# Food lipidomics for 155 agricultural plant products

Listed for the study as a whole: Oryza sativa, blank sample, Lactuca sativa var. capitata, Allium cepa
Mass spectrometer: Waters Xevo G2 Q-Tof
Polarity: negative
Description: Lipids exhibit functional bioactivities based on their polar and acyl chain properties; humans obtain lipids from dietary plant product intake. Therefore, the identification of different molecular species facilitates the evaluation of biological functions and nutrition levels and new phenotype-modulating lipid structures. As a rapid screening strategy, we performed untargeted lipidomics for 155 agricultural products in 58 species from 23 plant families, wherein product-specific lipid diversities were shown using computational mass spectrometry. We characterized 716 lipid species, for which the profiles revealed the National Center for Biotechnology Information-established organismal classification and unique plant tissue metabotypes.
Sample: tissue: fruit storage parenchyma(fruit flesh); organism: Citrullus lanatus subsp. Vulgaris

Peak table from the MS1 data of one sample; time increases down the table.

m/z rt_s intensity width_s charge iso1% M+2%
199.8064 802 2.4e2 2 - - -
197.8109 802 2.5e2 3 - - -
174.9585 802 2.0e2 4 - - -
134.0364 802 1.6e2 1 - - -
278.7404 802 2.6e2 2 - - -
223.7961 803 1.6e2 2 - - -
187.9067 803 1.6e2 1 - - -
142.8813 803 1.5e2 3 - - -
160.8436 803 4.2e2 4 - - -
106.0397 803 4.9e2 2 - - -
322.7147 803 4.8e2 3 - - -
276.7431 803 3.6e2 2 - - -
219.8443 803 3.7e2 6 - - -
162.8368 803 2.8e2 2 - - -
322.7097 803 2.8e2 2 - - -
206.9725 804 2.9e2 7 - - -
143.8660 804 2.9e2 2 - - -
205.9409 804 1.6e2 2 - - -
136.0547 804 4.5e2 2 - - -
144.8777 804 2.5e2 1 - - -
221.8419 804 2.4e2 3 - - -
195.9063 804 1.9e2 1 - - -
109.0366 804 3.2e2 2 - - -
243.8975 804 2.3e2 2 - - -
107.0275 804 1.8e2 4 - - -
178.9766 804 1.6e2 1 - - -
162.8381 805 1.8e2 4 - - -
134.0345 805 1.6e2 1 - - -
230.7636 806 2.3e2 2 - - -
195.8148 806 3.3e2 4 - - -
168.9045 806 1.5e2 2 - - -
322.7158 806 3.2e2 2 - - -
221.8448 806 1.7e2 2 - - -
210.9468 807 3.0e2 1 - - -
232.7665 807 3.9e2 3 - - -
174.9519 807 2.7e2 3 - - -
162.8406 807 3.2e2 3 - - -
107.0235 807 2.4e2 3 - - -
243.8986 808 2.2e2 2 - - -
322.7189 808 2.2e2 3 - - -
